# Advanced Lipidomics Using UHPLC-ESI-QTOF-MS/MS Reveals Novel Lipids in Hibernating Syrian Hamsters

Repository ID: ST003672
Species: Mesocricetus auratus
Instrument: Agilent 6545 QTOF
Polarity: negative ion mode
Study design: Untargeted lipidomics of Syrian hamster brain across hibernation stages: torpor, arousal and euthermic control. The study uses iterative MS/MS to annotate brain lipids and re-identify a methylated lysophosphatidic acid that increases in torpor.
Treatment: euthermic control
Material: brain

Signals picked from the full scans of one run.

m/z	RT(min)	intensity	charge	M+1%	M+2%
820.608	11.40	1.6e5	1	44	-
902.610	11.40	4.0e4	1	47	13
894.633	11.41	1.5e4	1	50	68
796.630	11.42	3.7e4	1	50	14
856.651	11.42	8.7e3	1	48	-
832.606	11.42	7.7e3	1	50	41
859.625	11.44	9.7e3	1	66	26
822.645	11.45	5.7e4	1	52	14
882.667	11.45	1.2e4	1	53	16
858.623	11.45	1.0e4	-	-	-
834.562	11.46	6.9e3	1	47	-
754.619	11.46	1.9e4	1	44	12
814.641	11.47	7.8e4	1	49	14
752.559	11.47	4.1e4	1	41	12
790.596	11.47	1.8e4	1	48	40
868.612	11.47	7.1e3	1	58	19
701.536	11.48	7.4e4	1	42	11
817.616	11.48	2.0e4	1	52	16
768.554	11.48	6.7e3	1	50	12
843.630	11.50	6.6e3	-	-	-
906.635	11.51	1.4e5	1	51	16
840.655	11.51	2.8e4	1	52	16
988.636	11.51	8.9e3	1	54	22
718.538	11.51	8.6e3	1	44	11
780.634	11.51	6.5e3	1	54	16
846.624	11.51	3.2e5	1	48	12
650.572	11.51	1.4e5	1	41	9
794.570	11.51	1.4e5	1	45	12
876.572	11.51	1.7e4	1	53	16
653.547	11.51	1.1e4	1	36	12
704.544	11.51	8.4e3	1	39	9
764.559	11.51	6.9e3	1	44	14
590.551	11.51	6.5e3	1	36	-
928.626	11.52	6.9e4	1	48	14
1010.628	11.52	2.2e4	1	54	18
816.576	11.52	1.1e4	-	-	-
529.461	11.53	3.6e4	1	34	8
1092.630	11.53	7.9e3	-	-	-
878.638	11.54	7.9e3	1	46	-
872.638	11.56	2.8e4	-	-	-
954.640	11.56	7.6e3	1	57	19
772.631	11.57	2.1e5	1	44	10
832.651	11.57	5.2e4	1	47	-
808.607	11.58	5.6e4	1	44	37
914.653	11.58	1.4e4	1	52	-
886.623	11.58	1.3e4	1	48	16
842.591	11.58	1.3e4	-	-	-
744.555	11.59	1.5e5	1	41	9
835.626	11.59	5.5e4	1	51	15
423.419	11.59	2.3e4	1	29	5
465.306	11.59	1.9e4	-	-	-
851.592	11.59	1.4e4	-	-	-
908.560	11.59	1.0e4	1	48	17
775.596	11.60	3.3e4	1	49	-
826.557	11.60	2.7e4	1	46	15
858.664	11.60	1.9e4	1	46	16
459.326	11.60	1.2e4	1	34	9
877.607	11.60	8.3e3	1	54	-
890.641	11.61	3.7e5	1	54	18
798.646	11.61	6.5e4	1	49	13
834.623	11.61	2.0e4	-	-	-
861.641	11.61	1.9e4	1	57	16
916.655	11.61	1.4e4	1	52	18
714.543	11.61	9.3e3	1	49	11
972.641	11.61	9.2e3	1	59	-
626.572	11.62	1.4e5	1	36	8
776.560	11.62	3.0e4	1	52	-
629.547	11.62	1.4e4	1	39	8
842.624	11.62	1.0e4	1	64	-
806.650	11.62	7.7e3	1	50	-
680.544	11.62	7.4e3	1	40	15
223.027	11.63	9.8e4	1	15	9
770.570	11.63	7.2e4	1	45	12
239.059	11.63	5.2e4	1	21	14
866.671	11.63	3.0e4	1	52	16
313.077	11.63	2.9e4	1	28	15
165.040	11.63	1.8e4	1	13	9
852.576	11.63	1.6e4	1	48	17
869.648	11.63	1.3e4	-	-	-
297.046	11.63	9.1e3	1	23	16
149.009	11.63	8.9e3	-	-	-
784.630	11.64	7.2e4	1	45	11
820.607	11.64	2.1e4	1	48	40
844.648	11.64	1.8e4	1	49	-
926.652	11.64	6.6e3	1	48	-
810.647	11.65	1.7e5	1	46	13
873.642	11.65	5.4e4	1	47	13
870.665	11.65	3.8e4	1	51	-
848.626	11.65	3.0e4	1	37	12
952.670	11.65	1.4e4	1	47	22
740.559	11.66	1.2e4	1	44	13
924.639	11.66	9.4e3	1	62	-
801.609	11.66	4.8e4	1	47	15
283.264	11.67	2.4e5	1	16	2
908.650	11.67	1.3e5	1	49	16
990.652	11.67	6.9e3	1	60	22
670.598	11.69	6.9e3	1	47	-
623.572	11.70	3.3e4	1	38	10
824.661	11.70	1.7e4	1	56	-
816.657	11.71	1.4e5	1	47	12
638.572	11.71	1.0e5	1	39	8
819.635	11.71	5.5e4	1	48	14
792.612	11.71	4.2e4	1	44	36
756.635	11.71	2.8e4	1	43	12
641.547	11.71	2.0e4	1	41	11
870.629	11.71	1.4e4	1	49	-
898.658	11.71	1.2e4	1	58	22
614.528	11.71	8.5e3	1	48	36
860.637	11.71	7.1e3	-	-	-
920.648	11.71	1.1e4	1	57	-
692.545	11.71	8.2e3	1	43	13
842.670	11.72	2.9e4	1	51	12
845.652	11.72	1.0e4	-	-	-
469.302	11.72	8.9e3	-	-	-
892.656	11.73	2.1e5	1	52	16
974.656	11.73	8.1e3	1	51	23
836.657	11.73	6.5e3	1	48	-
141.016	11.74	2.9e4	1	5	-
804.591	11.74	2.5e4	1	51	-
683.525	11.74	1.6e4	1	46	13
281.248	11.74	1.4e4	-	-	-
817.604	11.75	3.3e4	-	-	-
820.580	11.75	9.5e3	1	61	20
409.276	11.76	3.3e4	1	34	-
752.560	11.76	1.2e4	-	-	-
311.294	11.76	7.3e3	-	-	-
854.672	11.76	2.3e4	1	53	16
857.650	11.76	9.2e3	-	-	-
529.463	11.77	2.3e6	1	37	7
778.577	11.77	3.3e5	1	47	11
860.579	11.77	6.8e4	1	49	13
709.541	11.77	3.7e4	1	41	13
843.619	11.77	3.4e4	1	50	13
942.582	11.77	2.7e4	1	51	14
118.923	11.77	1.2e4	-	-	-
1024.584	11.77	1.1e4	1	52	21
830.627	11.77	9.5e3	1	70	-
702.543	11.80	1.7e4	-	-	-
868.686	11.80	8.3e3	1	52	-
664.587	11.80	7.0e3	1	47	-
223.027	11.81	8.7e4	1	17	11
239.059	11.81	4.7e4	1	21	11
313.077	11.81	2.7e4	1	28	17
165.040	11.81	1.8e4	1	13	-
822.622	11.81	1.5e4	1	49	-
297.046	11.81	9.7e3	1	22	-
149.009	11.81	8.4e3	-	-	-
810.563	11.81	7.0e4	1	42	11
786.645	11.81	4.0e4	1	48	13
892.566	11.81	2.4e4	1	44	13
812.661	11.81	2.3e4	1	46	-
849.641	11.81	1.5e4	1	57	19
846.664	11.81	1.1e4	1	54	-
974.568	11.81	8.7e3	1	48	-
848.638	11.81	7.7e3	-	-	-
728.560	11.82	4.2e5	1	44	10
727.551	11.82	7.9e4	-	-	-
659.524	11.83	9.5e3	1	44	-
1528.213	11.84	3.6e4	1	99	47
627.519	11.84	1.8e4	1	36	10
824.663	11.85	2.4e6	1	51	13
798.647	11.85	1.2e6	1	48	13
884.684	11.85	5.2e5	1	57	15
754.576	11.85	3.8e5	1	49	10
887.659	11.85	2.9e5	1	52	14
858.668	11.85	2.8e5	1	47	-
861.643	11.85	2.3e5	1	57	18
1554.231	11.85	1.4e5	1	103	50
1580.246	11.85	1.2e5	1	100	50
834.623	11.85	6.8e4	1	48	44
938.654	11.85	6.2e4	1	47	-
1624.315	11.85	3.6e4	1	105	49
1650.330	11.85	3.1e4	1	104	50
912.639	11.85	2.7e4	1	54	17
984.644	11.85	1.9e4	1	65	24
956.613	11.85	1.6e4	1	66	-
958.626	11.85	1.3e4	1	56	21
1598.298	11.85	9.6e3	1	83	48
930.597	11.85	8.4e3	1	59	21
1108.932	11.85	8.3e3	1	71	32
908.683	11.85	7.6e3	1	57	83
860.642	11.86	1.4e5	-	-	-
966.686	11.86	7.0e4	1	52	16
940.669	11.86	4.2e4	1	48	18
906.665	11.86	2.9e4	1	50	-
880.648	11.86	1.5e4	1	47	-
685.540	11.86	5.3e4	1	44	11
822.601	11.87	7.5e3	1	56	-
1022.673	11.87	6.7e3	1	59	22
653.536	11.88	1.9e5	1	41	-
836.579	11.88	4.3e4	1	46	16
1048.688	11.88	1.2e4	1	56	18
507.353	11.88	1.1e4	1	37	18
988.667	11.88	7.8e3	1	52	19
467.302	11.89	8.7e4	1	31	-
437.435	11.89	2.1e4	1	31	7
521.367	11.89	1.8e4	1	40	18
527.482	11.89	1.7e4	1	44	-
407.280	11.89	1.7e4	-	-	-
918.581	11.89	1.3e4	1	52	24
757.587	11.89	8.1e3	-	-	-
832.643	11.89	7.3e3	1	56	-
703.553	11.90	7.3e5	1	45	11
655.564	11.90	1.3e5	1	38	8
579.393	11.90	6.0e4	-	-	-
628.543	11.90	4.5e4	1	41	34
679.507	11.90	1.5e4	1	47	-
581.393	11.90	1.1e4	-	-	-
652.589	11.91	1.3e6	1	41	9
780.591	11.91	4.4e4	1	46	12
592.566	11.91	4.1e4	1	38	10
862.594	11.91	9.3e3	1	53	-
876.838	11.91	7.8e3	1	60	24
678.604	11.91	1.3e5	1	45	11
223.027	11.91	6.2e4	1	16	11
679.551	11.91	3.8e4	1	42	-
239.059	11.91	3.5e4	1	20	12
313.077	11.91	1.9e4	1	25	16
165.040	11.91	1.1e4	-	-	-
681.575	11.91	1.1e4	1	45	-
868.690	11.92	1.3e6	1	54	16
808.668	11.92	3.2e5	1	47	13
844.645	11.92	1.3e5	1	58	44
950.691	11.92	9.7e4	1	54	14
842.673	11.92	9.2e4	1	47	-
782.650	11.92	2.0e4	1	54	13
1032.693	11.92	2.0e4	1	65	21
968.651	11.92	9.4e3	1	73	-
940.619	11.92	7.9e3	1	61	38
1618.340	11.92	6.8e3	1	100	57
871.684	11.93	2.7e5	-	-	-
479.322	11.93	1.3e5	1	31	-
922.660	11.93	4.0e4	1	53	-
953.694	11.93	3.2e4	-	-	-
580.395	11.93	2.5e4	-	-	-
1035.697	11.93	1.1e4	-	-	-
818.627	11.93	8.7e3	1	54	42
527.446	11.95	4.0e4	1	33	-
800.663	11.96	1.2e6	1	48	13
826.679	11.96	4.5e5	1	57	13
860.684	11.96	3.2e5	1	55	18
863.659	11.96	2.3e5	1	47	13
704.620	11.96	1.4e5	1	49	11
886.699	11.96	1.3e5	1	50	13
836.639	11.96	1.1e5	1	49	-
942.686	11.96	7.5e4	1	51	15
889.674	11.96	7.1e4	1	51	14
862.655	11.96	4.8e4	-	-	-
914.654	11.96	4.1e4	1	48	15
968.701	11.96	2.9e4	1	57	17
882.664	11.96	2.3e4	1	49	-
839.641	11.96	1.9e4	1	27	-
772.585	11.96	1.6e4	1	50	12
1024.688	11.96	1.5e4	1	52	18
960.643	11.96	1.3e4	1	57	24
932.612	11.96	1.1e4	1	57	26
707.593	11.96	1.0e4	1	49	15
908.682	11.96	1.0e4	1	54	-
941.673	11.96	8.8e3	-	-	-
1602.329	11.96	8.4e3	1	101	54
964.667	11.96	8.0e3	1	51	-
1084.931	11.96	7.7e3	1	69	27
1046.670	11.96	6.5e3	1	60	-
803.626	11.97	4.9e4	1	44	12
872.686	11.98	1.7e5	-	-	-
838.676	11.98	1.2e5	1	50	12
874.661	11.98	3.7e4	-	-	-
239.058	11.98	2.6e4	1	21	-
901.674	11.98	2.3e4	1	47	14
898.697	11.98	2.2e4	1	56	-
798.601	11.98	1.7e4	1	49	-
313.077	11.98	1.4e4	1	28	-
742.574	11.98	1.1e4	1	49	17
165.039	11.98	7.8e3	-	-	-
812.664	11.99	6.9e5	1	49	13
875.659	11.99	1.4e5	1	48	13
848.640	11.99	8.9e4	1	47	37
954.687	11.99	4.6e4	1	54	19
223.027	11.99	4.4e4	1	17	10
829.641	11.99	4.4e4	1	46	12
926.656	11.99	2.3e4	1	50	-
894.665	11.99	1.7e4	1	48	-
768.590	11.99	1.3e4	1	50	15
1036.691	11.99	1.1e4	1	61	-
900.677	11.99	8.6e3	-	-	-
944.613	11.99	8.0e3	1	57	23
972.647	11.99	7.2e3	1	81	31
1058.671	12.00	6.7e3	1	59	22
806.605	12.01	2.8e4	1	52	15
873.684	12.01	1.4e5	1	48	-
654.604	12.01	1.1e5	1	42	9
657.578	12.01	1.3e4	1	47	10
870.705	12.02	4.0e5	1	58	-
844.688	12.02	9.5e4	1	55	-
810.683	12.02	8.9e4	1	48	-
846.661	12.02	8.1e4	-	-	-
847.663	12.02	7.2e4	-	-	-
680.619	12.02	3.7e4	1	45	11
952.706	12.02	3.5e4	1	56	-
924.675	12.02	2.9e4	1	54	-
784.666	12.02	2.1e4	1	49	14
820.643	12.02	1.9e4	1	45	37
982.021	12.02	1.8e4	-	-	-
1034.709	12.02	1.2e4	1	54	-
970.664	12.02	8.9e3	1	66	-
942.634	12.02	7.1e3	1	62	-
898.662	12.02	7.0e3	1	60	-
980.017	12.03	5.7e5	-	-	-
711.556	12.04	2.1e4	1	51	-
724.645	12.04	1.8e4	1	46	13
845.635	12.04	1.7e4	-	-	-
698.629	12.04	1.5e4	1	49	12
421.296	12.04	1.3e4	1	36	-
885.681	12.04	8.7e3	-	-	-
473.399	12.05	5.5e4	1	29	6
666.604	12.05	5.2e4	1	44	14
882.703	12.05	3.3e4	1	53	15
856.688	12.05	3.1e4	1	55	-
367.357	12.05	1.4e4	-	-	-
669.578	12.05	1.2e4	1	52	17
859.663	12.05	1.1e4	-	-	-
822.680	12.05	9.3e3	1	52	-
858.661	12.05	8.7e3	-	-	-
796.666	12.05	8.2e3	1	50	-
692.619	12.06	7.5e4	1	44	11
695.594	12.06	1.4e4	1	43	-
832.642	12.06	8.7e3	1	48	43
668.575	12.06	6.6e3	-	-	-
713.572	12.06	6.3e4	1	43	11
387.025	12.06	9.0e3	1	14	-
651.604	12.07	1.6e4	1	50	13
706.635	12.07	1.4e4	1	44	-
381.372	12.07	9.4e3	-	-	-
850.654	12.08	5.4e4	1	47	-
956.704	12.08	2.1e4	1	50	22
840.692	12.08	9.0e3	1	55	-
1038.708	12.08	7.2e3	1	46	-
814.678	12.09	2.6e5	1	47	11
874.701	12.09	7.1e4	1	48	13
877.673	12.09	5.4e4	1	49	13
451.451	12.09	2.8e4	1	36	5
731.582	12.09	1.6e4	1	47	12
928.670	12.09	1.2e4	-	-	-
705.567	12.09	1.1e4	1	50	-
896.680	12.09	6.9e3	1	58	-
852.691	12.10	5.5e4	1	52	14
838.594	12.10	4.0e4	1	47	13
986.757	12.10	1.6e4	1	60	21
912.713	12.10	1.1e4	1	59	-
915.689	12.10	1.0e4	1	61	20
826.679	12.10	1.3e6	1	52	14
886.700	12.10	2.8e5	1	52	14
889.675	12.10	2.6e5	1	48	13
756.591	12.10	2.2e5	1	44	11
968.702	12.10	7.9e4	1	55	16
940.670	12.10	4.9e4	1	53	15
908.680	12.10	3.3e4	1	50	21
1050.704	12.10	2.0e4	1	55	19
1584.276	12.10	1.8e4	1	104	47
986.660	12.10	1.7e4	1	65	25
958.628	12.10	1.3e4	1	67	28
1012.773	12.10	9.8e3	1	61	26
1610.291	12.10	7.7e3	1	120	51
862.655	12.11	1.9e5	1	48	41
782.607	12.11	1.1e5	1	45	11
687.556	12.11	2.4e4	1	43	-
920.596	12.11	1.4e4	1	51	15
1072.686	12.11	1.1e4	1	63	22
990.682	12.11	1.1e4	1	59	20
864.610	12.12	2.1e4	1	53	18
637.540	12.12	9.2e3	1	41	-
946.614	12.12	9.1e3	1	61	23
775.612	12.13	3.8e4	1	55	27
663.556	12.14	4.1e4	1	41	11
655.551	12.14	3.9e4	1	41	-
808.621	12.14	1.1e4	1	52	15
291.199	12.14	6.7e3	1	21	-
858.703	12.15	1.4e4	1	58	17
277.183	12.15	8.0e3	-	-	-
681.568	12.15	1.5e5	-	-	-
657.523	12.15	1.2e4	1	48	39
694.634	12.15	7.4e3	1	46	16
638.608	12.16	9.0e3	1	38	-
896.719	12.16	8.7e3	1	59	19
708.587	12.16	7.9e3	-	-	-
870.704	12.17	1.7e5	1	49	13
810.682	12.17	3.9e4	1	50	13
846.659	12.17	3.2e4	1	53	43
873.680	12.17	2.7e4	1	51	17
952.706	12.17	1.8e4	1	52	16
1034.709	12.17	7.0e3	1	51	21
682.590	12.18	1.2e5	1	60	37
706.637	12.19	1.6e6	1	44	11
709.611	12.19	2.3e5	1	45	10
680.620	12.19	1.5e5	1	45	-
760.607	12.19	7.3e4	1	43	11
646.614	12.19	4.6e4	1	44	11
778.576	12.19	1.2e4	-	-	-
656.573	12.19	1.1e4	1	39	33
806.596	12.19	1.0e4	1	76	-
